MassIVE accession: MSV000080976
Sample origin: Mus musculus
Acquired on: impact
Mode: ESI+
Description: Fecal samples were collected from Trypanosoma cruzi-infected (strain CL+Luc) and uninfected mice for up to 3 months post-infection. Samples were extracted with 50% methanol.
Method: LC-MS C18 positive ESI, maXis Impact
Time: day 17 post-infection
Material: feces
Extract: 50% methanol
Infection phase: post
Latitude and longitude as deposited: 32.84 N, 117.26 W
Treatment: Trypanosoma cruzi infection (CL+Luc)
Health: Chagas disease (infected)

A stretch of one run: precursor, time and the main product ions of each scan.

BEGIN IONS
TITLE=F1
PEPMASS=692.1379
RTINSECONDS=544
87.0494 26
89.0662 40
99.0865 34
115.0804 61
117.0964 100
133.0908 62
157.1265 42
175.1372 66
177.1169 49
233.1783 62
313.2008 21
331.2106 18
371.2431 19
389.2533 50
391.2324 22
393.2142 18
435.2574 19
447.2935 79
463.2854 19
505.3334 55
506.3376 20
521.3335 18
535.3459 26
563.3774 36
621.4223 45
623.3978 20
653.4089 18
667.4254 18
679.4575 28
681.4407 26
683.4178 20
688.7822 38
689.1182 32
689.4461 23
END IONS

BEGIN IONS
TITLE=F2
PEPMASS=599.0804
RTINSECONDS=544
89.0650 41
99.0851 23
115.0798 50
117.0962 98
133.0923 54
157.1270 35
175.1369 83
177.1169 24
233.1773 42
305.1608 23
313.2008 32
331.2121 23
363.2023 43
371.2458 34
377.2150 23
389.2521 93
421.2423 37
425.7711 26
433.2776 39
445.2817 23
447.2946 100
454.2864 39
461.2809 22
477.3037 24
479.2845 22
483.3071 33
505.3347 91
506.3341 23
537.3211 31
563.3744 56
564.3802 28
595.3729 42
596.0590 34
596.3814 34
END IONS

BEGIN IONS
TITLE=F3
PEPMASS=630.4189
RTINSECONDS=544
99.0848 5
117.0965 14
133.0915 6
175.1381 10
223.0674 24
225.0462 9
233.1784 5
267.0029 4
281.0549 7
285.0132 16
286.0141 5
299.0644 20
301.0613 4
331.2111 7
333.1199 4
355.0721 46
356.0739 13
357.0709 7
359.0299 8
371.1061 9
382.2299 6
389.2549 14
393.2128 8
440.2666 4
447.2951 10
451.2514 5
469.2870 6
505.3349 10
509.2918 4
556.3515 4
563.3793 7
567.3372 5
621.4171 6
625.3781 7
628.3902 5
630.4177 100
END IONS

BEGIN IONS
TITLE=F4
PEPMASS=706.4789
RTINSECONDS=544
87.0512 64
89.0650 42
99.0858 56
115.0805 43
117.0969 100
133.0916 79
144.0825 68
157.1279 69
166.0930 28
175.1380 83
176.1388 23
177.1168 79
188.1084 27
233.1804 37
389.2556 47
419.2558 26
447.2969 62
477.3030 27
491.3227 25
505.3398 42
506.3364 26
556.3453 23
569.3136 28
593.3920 29
621.4167 35
625.3799 24
648.7672 28
653.4070 23
665.4423 25
679.4628 32
681.4402 34
685.3970 31
702.7888 31
703.1230 46
703.4504 56
703.7892 52
END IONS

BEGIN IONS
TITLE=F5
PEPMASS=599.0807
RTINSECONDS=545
89.0656 24
99.0861 33
115.0810 22
117.0962 58
133.0911 38
157.1283 37
175.1380 62
177.1178 18
233.1797 29
305.1607 27
313.2018 28
331.2126 38
363.2019 26
371.2453 28
389.2535 100
421.2430 35
425.2664 21
429.2864 21
433.2811 20
447.2943 99
448.2979 26
454.2893 20
479.2818 20
505.3371 61
506.3388 21
512.3241 19
537.3276 39
563.3754 53
564.3806 17
595.3695 33
596.0563 18
596.3740 23
END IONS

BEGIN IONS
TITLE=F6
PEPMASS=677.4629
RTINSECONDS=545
87.0507 35
89.0662 65
99.0857 51
115.0807 53
117.0962 100
133.0912 91
157.1265 38
175.1371 80
177.1167 58
233.1781 35
349.1862 33
389.2498 33
391.2333 34
419.2586 36
421.2438 31
435.2563 32
447.2854 40
449.2731 37
477.3018 31
521.3300 31
535.3472 30
565.3622 41
593.3860 30
609.3768 30
637.4118 31
639.3915 33
651.4252 36
653.4068 45
667.4261 40
674.1113 49
674.4465 66
674.7737 42
END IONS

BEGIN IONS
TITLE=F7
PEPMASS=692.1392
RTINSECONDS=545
87.0493 28
89.0661 58
99.0863 48
115.0815 47
117.0964 100
133.0900 65
144.0826 32
157.1270 40
166.0957 33
175.1371 90
177.1176 40
188.1067 25
233.1787 40
313.1985 25
331.2108 24
349.1874 22
389.2536 54
393.2099 20
419.2589 20
433.2791 27
447.2948 62
477.3059 24
491.3108 25
505.3339 57
535.3424 25
549.3552 28
563.3802 44
593.3852 21
609.3821 19
621.4191 31
651.4316 20
688.4537 31
688.7820 49
689.1115 24
689.4473 27
END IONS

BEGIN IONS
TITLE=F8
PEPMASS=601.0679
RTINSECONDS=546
89.0670 3
99.0871 3
117.0958 11
133.0917 4
144.0830 2
157.1266 3
175.1378 6
177.1182 3
186.1288 3
233.1789 3
305.1591 4
313.2001 5
331.2137 6
363.2021 5
367.2247 4
371.2403 3
389.2540 12
396.2458 4
421.2434 4
425.2638 6
447.2951 11
448.2974 4
479.2834 3
483.3076 3
505.3368 10
506.3401 3
512.3275 3
537.3276 4
563.3785 7
564.3807 2
595.3652 4
601.0652 100
END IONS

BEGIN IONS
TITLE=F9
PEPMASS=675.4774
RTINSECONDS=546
87.0507 21
89.0651 44
99.0859 41
115.0801 33
117.0964 100
133.0908 77
157.1277 34
175.1368 52
177.1166 29
233.1783 35
349.1869 26
377.2135 21
389.2477 20
391.2354 23
403.2433 23
421.2425 20
447.2887 25
451.2521 25
463.2908 22
477.3036 26
479.2876 19
493.3021 25
505.3311 20
535.3458 20
563.3687 26
565.3557 19
623.3971 31
639.3917 22
649.7698 19
651.4329 21
673.4335 36
673.7673 53
END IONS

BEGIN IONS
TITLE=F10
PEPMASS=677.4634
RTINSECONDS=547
87.0495 47
89.0652 49
99.0853 45
117.0962 100
133.0913 100
144.0829 45
157.1270 40
166.0951 38
175.1375 66
177.1174 54
233.1763 32
371.2426 25
389.2502 41
393.2149 32
433.2782 25
447.2870 58
449.2708 25
477.3071 30
505.3314 34
521.3284 28
535.3440 25
563.3727 31
593.3914 30
623.3998 27
637.4184 31
674.1006 26
674.4385 29
END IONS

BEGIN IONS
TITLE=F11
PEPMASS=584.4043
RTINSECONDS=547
99.0872 16
115.0803 22
117.0963 47
133.0907 21
157.1275 16
175.1368 45
177.1191 18
186.1286 19
233.1769 23
301.1594 100
313.2048 29
319.1775 27
331.2118 19
377.2197 34
389.2524 68
403.2547 18
429.2844 16
432.2733 19
433.2806 20
435.2560 30
447.2952 67
448.2986 25
490.3135 20
490.8165 15
491.3165 15
493.3015 16
505.3394 60
551.3422 31
563.3774 35
582.3702 17
582.8687 21
END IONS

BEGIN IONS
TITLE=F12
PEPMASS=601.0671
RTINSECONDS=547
87.0507 3
89.0660 4
115.0802 3
117.0962 10
133.0906 7
157.1281 4
173.1057 3
175.1366 6
177.1169 3
305.1588 6
313.2026 4
331.2132 6
363.2029 6
371.2449 4
389.2513 11
390.2570 3
396.2456 4
421.2496 4
425.2642 5
445.2808 3
447.2939 14
454.2873 5
479.2833 3
503.3171 3
505.3392 11
506.3370 3
512.3226 3
537.3199 4
549.3676 3
563.3769 9
595.3692 4
601.0657 100
END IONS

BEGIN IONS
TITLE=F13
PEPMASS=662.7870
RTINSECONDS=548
87.0502 29
89.0650 50
99.0866 35
115.0811 34
117.0970 100
133.0909 80
144.0825 24
157.1264 36
175.1378 93
177.1168 46
233.1791 34
331.2096 24
389.2495 48
405.2478 29
419.2685 26
433.2787 38
447.2915 50
477.3004 29
491.3153 33
505.3325 36
549.3522 23
563.3737 38
607.3988 23
611.3704 25
621.4172 36
623.4005 39
637.4090 25
651.4327 32
659.4312 26
659.7637 29
END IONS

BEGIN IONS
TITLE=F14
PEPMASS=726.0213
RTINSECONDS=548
87.0508 15
99.0865 27
108.0915 18
115.0801 23
117.0962 100
133.0916 11
157.1105 26
157.1269 43
175.1379 88
186.1292 41
215.1494 16
233.1791 46
244.1725 11
255.1584 11
291.2209 21
313.2010 25
331.2124 30
371.2431 20
389.2538 81
390.2571 19
447.2945 95
448.3000 23
503.3240 14
505.3367 83
506.3402 22
561.3612 11
563.3774 61
564.3798 16
621.4199 64
622.4232 23
679.4609 54
680.4674 15
722.8081 27
723.1411 39
723.4779 23
723.8079 12
END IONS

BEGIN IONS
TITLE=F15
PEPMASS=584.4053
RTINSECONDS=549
81.0371 19
117.0968 64
133.0909 26
151.0921 20
157.1240 20
175.1377 47
233.1797 28
299.1393 18
301.1576 62
313.2016 29
319.1758 18
331.2104 50
371.2480 21
374.2313 30
377.2184 32
389.2554 100
390.2576 20
403.2521 23
432.2729 24
432.7732 20
435.2652 22
447.2964 73
448.2979 18
461.7899 21
490.3142 28
493.2968 35
505.3373 57
506.3412 25
551.3466 33
563.3784 42
581.0460 23
582.3677 25
END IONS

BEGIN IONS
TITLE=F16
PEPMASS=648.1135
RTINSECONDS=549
87.0496 43
89.0655 31
99.0855 48
115.0811 45
117.0964 95
133.0912 100
157.1273 51
175.1370 92
177.1192 38
233.1807 46
361.2232 33
363.2003 30
389.2553 30
391.2304 37
405.2484 46
419.2632 43
424.2750 31
435.2594 30
447.2938 30
449.2720 32
463.2896 36
477.3089 30
505.3369 46
535.3473 38
563.3755 32
579.3746 36
593.3887 41
609.3845 29
623.3976 43
644.7553 57
645.0920 76
645.4249 31
END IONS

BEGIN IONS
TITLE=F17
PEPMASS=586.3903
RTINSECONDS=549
117.0963 9
133.0898 5
157.1083 3
175.1372 8
186.1279 4
233.1820 4
301.1579 36
302.1597 4
313.2053 4
319.1757 4
331.2132 6
371.2470 3
374.2332 3
377.2181 5
389.2546 12
403.2508 5
432.2715 5
435.2596 4
447.2957 13
448.2958 4
461.2932 6
490.3119 5
493.2955 5
505.3372 8
519.3340 3
551.3434 6
563.3812 7
564.3777 3
583.3932 3
584.3783 4
584.8768 4
586.3898 100
END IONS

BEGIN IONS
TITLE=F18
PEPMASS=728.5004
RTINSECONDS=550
87.0506 1
99.0863 2
115.0806 1
117.0965 6
133.0916 1
157.1094 3
157.1263 2
175.1380 4
186.1292 3
215.1497 1
233.1791 2
255.1604 1
291.2187 1
313.2018 3
331.2115 3
371.2437 1
389.2533 7
390.2570 1
429.2861 1
445.2790 1
447.2949 9
448.2991 2
487.3263 1
503.3185 1
505.3365 7
506.3389 2
561.3627 1
563.3779 6
564.3815 2
619.4026 1
621.4196 5
622.4230 2
677.4454 1
679.4617 4
680.4644 1
728.5002 100
END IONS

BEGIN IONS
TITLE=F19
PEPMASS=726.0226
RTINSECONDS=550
87.0508 12
99.0856 23
108.0915 14
115.0807 18
117.0964 95
133.0910 11
157.1094 27
157.1271 39
175.1381 79
186.1290 34
215.1504 19
233.1790 42
244.1713 9
273.1895 10
291.2226 16
313.2025 23
331.2120 26
371.2441 17
389.2540 70
390.2552 12
445.2802 11
447.2954 100
448.2998 27
503.3253 12
505.3372 80
506.3394 24
545.3654 10
561.3649 13
563.3792 75
564.3826 21
621.4196 63
622.4232 24
679.4608 48
680.4650 18
722.8077 12
723.1394 10
END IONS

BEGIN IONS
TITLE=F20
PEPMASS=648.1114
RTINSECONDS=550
87.0504 29
89.0670 42
99.0862 33
115.0800 27
117.0964 100
133.0914 65
157.1275 25
166.0948 22
175.1369 60
177.1173 39
233.1778 41
313.2017 22
361.2228 23
371.2407 26
389.2549 50
393.2147 33
447.2932 61
449.2735 23
463.2905 21
477.3082 22
493.3021 25
505.3372 55
535.3522 25
563.3784 42
621.4191 43
622.4202 26
625.3785 25
644.7576 26
645.0894 26
END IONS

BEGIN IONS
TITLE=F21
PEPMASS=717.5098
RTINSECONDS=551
87.0499 23
99.0859 35
108.0923 14
115.0802 36
117.0964 100
118.0992 11
133.0912 22
157.1085 21
157.1274 41
175.1377 62
177.1150 10
186.1295 18
233.1782 51
255.1602 13
291.2195 15
313.2020 26
331.2120 22
371.2429 10
389.2531 78
390.2574 18
429.2852 10
447.2937 85
448.2980 20
503.3209 13
505.3327 72
506.3384 22
563.3772 53
564.3784 18
619.4109 13
621.4183 46
622.4202 19
664.4419 13
679.4623 32
680.4628 23
693.7913 11
713.8067 14
END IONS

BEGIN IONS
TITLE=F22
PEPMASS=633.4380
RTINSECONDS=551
87.0509 45
89.0661 60
99.0865 35
115.0810 61
117.0967 100
133.0909 60
157.1279 37
175.1376 78
177.1156 36
233.1773 46
361.2215 32
377.2205 29
389.2516 55
391.2310 37
405.2480 35
419.2603 51
446.2881 28
447.2930 52
449.2734 29
477.2994 37
491.3230 31
505.3309 42
521.3271 41
535.3447 40
563.3801 35
579.3738 30
621.4149 34
630.0856 38
630.4141 62
630.7485 36
631.9065 41
END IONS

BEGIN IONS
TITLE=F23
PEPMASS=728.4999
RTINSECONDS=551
81.0375 1
87.0500 1
99.0865 1
115.0812 1
117.0965 5
133.0921 1
157.1088 2
157.1260 2
175.1377 5
177.1199 1
186.1286 3
215.1499 1
233.1787 2
313.2026 2
331.2123 2
371.2441 1
387.2392 1
389.2537 6
390.2572 1
429.2859 1
445.2778 1
447.2956 8
448.2990 2
487.3268 1
503.3217 1
505.3365 7
506.3389 2
561.3621 1
563.3771 6
564.3810 2
619.4049 1
621.4195 5
622.4232 2
679.4613 4
680.4642 1
728.4999 100
END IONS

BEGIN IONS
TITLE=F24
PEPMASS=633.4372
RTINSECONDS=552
87.0498 24
89.0659 33
99.0863 35
115.0800 38
117.0962 100
133.0905 51
157.1276 41
175.1381 69
177.1169 38
233.1797 26
331.2110 28
349.1863 26
389.2522 55
418.2599 24
433.2787 30
447.2927 76
463.2839 28
477.3031 30
505.3318 48
563.3765 36
565.3572 34
609.3848 33
621.4130 40
630.0833 25
630.4120 33
631.9064 42
END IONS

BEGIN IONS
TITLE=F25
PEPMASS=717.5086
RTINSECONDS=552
87.0507 19
99.0863 26
108.0913 18
115.0804 33
117.0959 100
133.0908 13
137.1119 12
144.0821 13
157.1271 33
175.1372 68
177.1171 12
186.1280 18
233.1791 42
313.2003 21
331.2118 19
371.2393 19
389.2536 54
390.2567 13
447.2956 75
448.2988 23
503.3186 13
505.3356 63
506.3422 19
561.3606 12
563.3795 54
564.3809 19
619.4023 14
621.4216 41
622.4243 20
664.1061 18
664.4424 12
679.4622 34
680.4673 13
713.8054 41
714.1392 33
714.4747 13
END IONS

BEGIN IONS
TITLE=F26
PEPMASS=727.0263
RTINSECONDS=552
87.0495 18
99.0864 27
108.0913 10
115.0807 25
117.0966 87
133.0916 19
144.0822 10
157.1097 27
157.1270 30
175.1378 74
177.1185 14
186.1289 32
215.1505 14
233.1797 36
255.1617 11
291.2201 10
313.2008 29
331.2114 34
371.2424 19
389.2538 81
390.2581 14
429.2863 12
445.2782 12
447.2948 100
448.2997 23
503.3204 11
505.3355 94
506.3405 22
561.3602 15
563.3772 82
564.3813 17
619.4037 12
621.4187 62
622.4235 18
679.4608 55
680.4662 16
END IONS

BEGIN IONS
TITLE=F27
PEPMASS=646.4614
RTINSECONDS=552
89.0660 18
99.0858 19
115.0805 25
117.0966 76
133.0916 40
157.1266 24
175.1371 63
177.1171 27
233.1783 23
313.2036 27
331.2112 24
371.2372 21
389.2529 63
393.2124 33
411.2527 24
440.2712 30
447.2961 73
448.2988 17
451.2534 30
469.2913 35
505.3336 53
506.3408 17
509.2933 18
527.3377 18
563.3776 45
564.3796 19
567.3366 21
620.4133 23
620.7505 17
621.4207 41
622.4219 20
625.3774 36
643.4205 18
644.0874 88
644.4166 100
644.7546 52
END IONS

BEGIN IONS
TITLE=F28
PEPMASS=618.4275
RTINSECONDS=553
89.0658 44
99.0860 43
115.0814 41
117.0965 100
133.0911 73
157.1285 35
175.1386 65
233.1791 35
361.2246 37
377.2164 34
389.2537 55
391.2351 35
405.2482 31
419.2640 49
433.2758 36
447.2953 53
449.2751 37
463.2898 30
477.3036 39
491.3205 30
505.3362 55
535.3467 33
563.3796 54
579.3717 32
593.3870 36
615.4052 55
615.7473 61
END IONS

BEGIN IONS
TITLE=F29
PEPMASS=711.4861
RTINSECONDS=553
87.0512 27
89.0666 36
99.0864 35
115.0814 44
117.0967 100
133.0912 66
144.0834 22
157.1282 44
175.1384 82
177.1177 52
233.1794 41
349.1903 20
393.2133 24
405.2506 20
449.2758 20
463.2931 18
505.3387 19
507.3164 19
551.3404 18
565.3588 20
579.3729 20
593.3855 21
609.3852 20
637.4151 17
653.4099 19
681.4435 22
695.4600 23
707.7881 40
708.1310 49
708.4637 40
708.8017 27
709.4706 23
END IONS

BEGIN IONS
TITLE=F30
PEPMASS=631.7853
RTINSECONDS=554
87.0500 26
89.0667 31
99.0860 26
115.0813 25
117.0969 80
133.0909 41
157.1281 27
175.1374 48
177.1161 28
233.1790 28
313.2032 25
331.2106 28
349.1866 43
371.2426 25
389.2501 66
407.2250 27
433.2794 27
447.2907 95
448.2992 21
465.2687 31
476.2949 24
491.3178 21
505.3347 100
523.3054 24
534.3436 22
563.3765 56
581.3537 36
605.7435 20
621.4196 50
629.4135 57
629.7457 58
630.0817 52
END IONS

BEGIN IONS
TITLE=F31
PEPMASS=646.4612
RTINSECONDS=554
87.0512 8
99.0868 8
115.0812 8
117.0966 23
133.0922 14
157.1275 10
175.1379 22
233.1806 9
313.2019 12
331.2085 8
371.2436 11
389.2515 21
393.2126 15
411.2517 10
447.2947 32
451.2538 8
469.2933 11
498.3110 14
505.3367 27
509.2928 10
556.3519 9
563.3796 20
567.3386 10
620.4102 14
620.7484 8
621.4211 17
625.3781 14
643.4210 7
644.0875 94
644.4208 100
644.7535 62
END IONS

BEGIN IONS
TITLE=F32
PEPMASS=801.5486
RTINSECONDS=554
89.0656 1
99.0864 3
115.0810 2
117.0966 5
157.1080 2
157.1277 2
172.1127 1
175.1374 4
186.1292 3
205.1483 1
215.1482 2
233.1788 2
313.2023 2
331.2141 2
361.2245 3
389.2553 4
419.2628 4
447.2950 4
477.3051 3
491.3203 1
505.3372 4
535.3464 4
536.3494 1
563.3779 3
593.3890 4
594.3885 1
621.4185 3
651.4310 4
652.4370 1
679.4656 2
709.4701 4
710.4742 1
737.5091 1
767.5142 3
768.5166 1
801.5479 100
END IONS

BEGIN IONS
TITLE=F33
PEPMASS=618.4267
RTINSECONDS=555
89.0656 37
99.0860 39
115.0815 26
117.0965 100
133.0912 54
157.1283 34
175.1367 47
177.1168 24
233.1797 26
305.1593 23
313.2009 32
331.2119 25
363.1997 25
371.2409 24
375.2372 26
389.2538 79
421.2423 25
425.2642 39
433.2772 26
447.2958 80
454.2835 25
479.2867 28
505.3351 72
506.3430 23
512.3261 24
537.3287 32
563.3780 52
595.3685 37
615.4067 27
615.7349 22
END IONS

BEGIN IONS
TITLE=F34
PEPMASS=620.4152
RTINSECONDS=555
89.0651 3
99.0865 3
117.0967 7
133.0916 5
157.1269 2
175.1376 5
177.1177 3
233.1787 4
305.1606 4
313.2025 4
331.2136 4
363.2033 3
367.2253 3
371.2440 2
389.2545 8
396.2428 3
421.2451 3
425.2653 3
447.2962 11
448.2971 3
454.2846 3
479.2843 2
483.3122 3
491.3241 2
505.3371 7
537.3253 3
563.3780 7
595.3652 4
620.4131 100
END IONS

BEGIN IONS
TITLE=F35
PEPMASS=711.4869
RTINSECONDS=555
87.0491 16
89.0660 32
99.0865 31
115.0801 40
117.0970 100
133.0908 66
144.0831 28
157.1275 46
166.0954 21
175.1374 58
177.1176 48
233.1791 35
391.2304 18
403.2507 17
419.2619 21
447.2925 23
463.2904 23
477.3020 21
491.3054 19
493.2995 16
505.3297 18
521.3320 18
535.3483 23
563.3753 18
579.3743 17
593.3879 20
623.3967 19
637.4166 17
653.4100 16
681.4388 20
695.4606 19
707.7933 49
708.1318 45
708.4658 45
708.7958 25
709.4714 19
END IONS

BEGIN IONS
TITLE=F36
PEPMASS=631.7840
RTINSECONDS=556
87.0504 9
89.0657 10
115.0794 10
117.0962 36
133.0907 20
157.1273 18
166.0959 9
175.1378 32
177.1177 13
233.1802 14
313.2007 13
331.2084 15
349.1855 25
389.2512 43
390.2578 9
407.2269 21
418.2606 11
447.2915 48
448.2945 9
465.2682 11
505.3324 38
523.3118 13
534.3394 15
563.3743 29
564.3797 10
581.3498 19
605.7371 15
621.4190 25
629.4110 100
629.7444 100
630.0801 58
END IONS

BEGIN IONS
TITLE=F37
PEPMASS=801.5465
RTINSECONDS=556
87.0509 2
89.0656 1
99.0861 3
115.0811 2
117.0962 7
147.1071 1
157.1089 2
157.1281 3
172.1134 1
175.1382 5
186.1293 3
205.1485 2
233.1785 3
263.1900 1
313.2029 2
331.2106 1
361.2227 3
375.2379 1
389.2524 4
419.2614 4
447.2924 4
477.3026 4
505.3366 4
535.3472 3
563.3752 3
593.3877 4
621.4206 3
651.4269 4
652.4319 2
665.4450 1
679.4591 2
709.4705 3
710.4769 2
767.5133 3
768.5170 2
801.5469 100
END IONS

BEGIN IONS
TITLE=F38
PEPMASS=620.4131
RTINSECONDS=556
89.0660 3
117.0964 8
133.0907 4
175.1385 6
233.1772 3
305.1611 5
313.2011 5
331.2133 4
363.1989 5
367.2223 3
371.2450 4
389.2541 9
390.2549 2
396.2412 3
421.2456 4
425.2661 4
429.2829 3
447.2946 12
448.2990 4
454.2851 5
479.2889 3
483.3073 3
505.3371 9
506.3410 3
512.3287 3
537.3245 4
541.3493 3
563.3773 6
564.3813 3
595.3687 4
620.4128 100
END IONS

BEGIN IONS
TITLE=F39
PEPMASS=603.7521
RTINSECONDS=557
87.0511 19
89.0658 23
115.0800 19
117.0968 100
133.0912 39
151.0905 22
157.1283 28
175.1381 53
177.1162 23
233.1790 39
313.2009 22
331.2126 34
377.2182 44
389.2532 76
432.2723 37
433.2778 26
435.2565 40
447.2950 93
461.2905 35
490.3092 22
491.3172 21
493.2996 23
505.3378 61
506.3448 22
507.3126 22
549.3613 25
551.3408 33
563.3788 62
600.7293 21
601.0647 19
END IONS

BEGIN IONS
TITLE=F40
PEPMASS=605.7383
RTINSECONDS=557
87.0502 2
89.0654 2
99.0853 2
117.0966 8
133.0915 3
157.1283 2
175.1383 4
177.1167 2
313.2016 2
319.1763 2
331.2124 3
371.2428 4
374.2325 3
377.2159 3
389.2549 7
403.2506 3
432.2734 4
433.2788 3
435.2599 3
447.2939 8
448.3004 3
461.2932 3
490.3166 3
491.3186 2
493.3018 3
505.3377 7
551.3434 3
563.3781 6
603.4070 3
605.7377 100
END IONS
